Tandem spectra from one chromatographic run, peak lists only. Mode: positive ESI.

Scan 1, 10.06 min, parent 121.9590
mz = 110.062
relative abundance = 999

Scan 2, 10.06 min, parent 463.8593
mz = 87.975, 90.976, 158.965, 159.966, 160.970, 162.991, 168.034, 172.992, 226.952, 227.958, 256.948, 328.897, 392.939, 418.973
relative abundance = 45, 491, 586, 59, 63, 39, 39, 36, 999, 116, 38, 50, 35, 38

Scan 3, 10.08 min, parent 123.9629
mz = 107.057, 123.964
relative abundance = 96, 999

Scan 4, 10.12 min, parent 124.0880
mz = 107.060, 124.086
relative abundance = 7, 999

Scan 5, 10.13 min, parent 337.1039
mz = 90.975, 128.950, 133.986, 135.002, 169.044, 184.889, 192.075, 200.971, 209.070, 235.127, 269.327, 292.993, 335.175, 337.105
relative abundance = 32, 29, 42, 130, 41, 42, 35, 29, 34, 29, 29, 34, 53, 999

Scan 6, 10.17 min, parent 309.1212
mz = 90.976, 91.979, 140.074, 169.047, 172.978, 173.977, 184.894, 226.958, 237.101, 240.943, 249.158, 257.046, 265.004, 307.120
relative abundance = 999, 276, 289, 289, 565, 289, 342, 447, 289, 289, 250, 237, 276, 578

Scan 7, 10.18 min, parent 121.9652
mz = 83.056, 97.891, 121.965
relative abundance = 51, 54, 999

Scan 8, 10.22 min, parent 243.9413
mz = 89.078, 90.976, 107.966, 136.102, 158.966, 159.967, 175.961, 177.013, 199.018, 228.114, 239.949, 242.285
relative abundance = 47, 121, 197, 102, 63, 100, 68, 47, 52, 68, 52, 999

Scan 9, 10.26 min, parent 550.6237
mz = 91.978, 148.015, 158.967, 216.922, 226.956, 243.943, 247.051, 276.887, 296.334, 298.346, 299.352, 344.240, 548.611, 550.631
relative abundance = 17, 18, 20, 24, 31, 19, 16, 23, 22, 110, 39, 18, 19, 999

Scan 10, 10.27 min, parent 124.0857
mz = 81.051, 83.058, 84.054, 121.959, 124.086
relative abundance = 10, 24, 14, 12, 999

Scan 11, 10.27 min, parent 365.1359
mz = 90.976, 129.981, 158.965, 162.013, 162.950, 176.973, 178.952, 179.075, 213.013, 223.128, 226.952, 230.010, 298.971, 324.124
relative abundance = 999, 57, 806, 45, 59, 54, 45, 55, 40, 50, 920, 50, 52, 59

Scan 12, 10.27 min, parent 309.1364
mz = 90.975, 125.134, 140.965, 150.100, 162.998, 172.984, 229.133, 240.971, 242.927, 270.271, 307.163, 309.134
relative abundance = 55, 71, 111, 61, 48, 66, 48, 77, 63, 53, 69, 999

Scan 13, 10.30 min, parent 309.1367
mz = 90.976, 107.966, 148.050, 151.983, 158.966, 163.052, 172.985, 184.884, 195.976, 206.127, 240.906, 240.970, 242.853, 309.133
relative abundance = 130, 62, 102, 74, 74, 68, 74, 84, 65, 62, 80, 80, 127, 999

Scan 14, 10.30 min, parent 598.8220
mz = 90.975, 147.008, 158.965, 170.972, 200.947, 226.951, 252.062, 256.963, 294.933, 359.219, 359.974, 362.922, 430.913, 504.923
relative abundance = 349, 104, 798, 81, 86, 999, 67, 72, 116, 72, 81, 375, 224, 160

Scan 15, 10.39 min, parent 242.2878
mz = 85.087, 85.101, 90.972, 107.968, 184.108, 186.105, 195.974, 202.126, 242.284
relative abundance = 34, 89, 31, 147, 23, 23, 34, 28, 999

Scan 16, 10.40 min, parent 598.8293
mz = 90.977, 158.967, 226.807, 226.951, 227.957, 294.937, 326.952, 336.869, 362.927, 430.915, 504.910, 530.876, 596.391, 596.999
relative abundance = 425, 348, 57, 999, 94, 240, 57, 59, 665, 116, 62, 59, 80, 66

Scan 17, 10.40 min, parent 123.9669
mz = 83.062, 90.056, 123.964
relative abundance = 52, 113, 999

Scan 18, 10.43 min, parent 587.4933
mz = 90.974, 216.923, 217.932, 226.953, 257.972, 320.869, 326.881, 352.888, 362.940, 383.005, 402.822, 420.883, 453.180, 587.497
relative abundance = 431, 225, 171, 166, 162, 157, 171, 460, 157, 191, 152, 142, 157, 999

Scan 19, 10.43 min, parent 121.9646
mz = 108.946, 121.965
relative abundance = 40, 999

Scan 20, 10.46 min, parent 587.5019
mz = 147.012, 158.964, 182.894, 200.953, 226.955, 257.110, 286.875, 362.927, 431.953, 454.971, 516.993, 522.850, 585.533, 587.493
relative abundance = 146, 173, 137, 278, 383, 155, 137, 187, 155, 146, 173, 137, 192, 999

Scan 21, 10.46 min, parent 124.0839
mz = 82.065, 83.059, 84.042, 85.073, 115.879, 124.087
relative abundance = 8, 43, 12, 12, 12, 999

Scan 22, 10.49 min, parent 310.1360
mz = 85.101, 90.973, 106.950, 158.967, 168.077, 175.031, 237.110, 240.980, 241.041, 242.952, 250.971, 267.141, 294.014, 310.133
relative abundance = 547, 857, 880, 880, 547, 737, 618, 904, 833, 523, 547, 523, 547, 999

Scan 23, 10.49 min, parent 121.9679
mz = 121.967, 122.096
relative abundance = 999, 98

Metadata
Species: Homo sapiens
Acquired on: impact
Clinical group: healthy
Material: feces
Method: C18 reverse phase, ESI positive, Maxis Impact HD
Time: day 18
Extract: ethanol-water (9:1)
Study: Malawi Legume Study
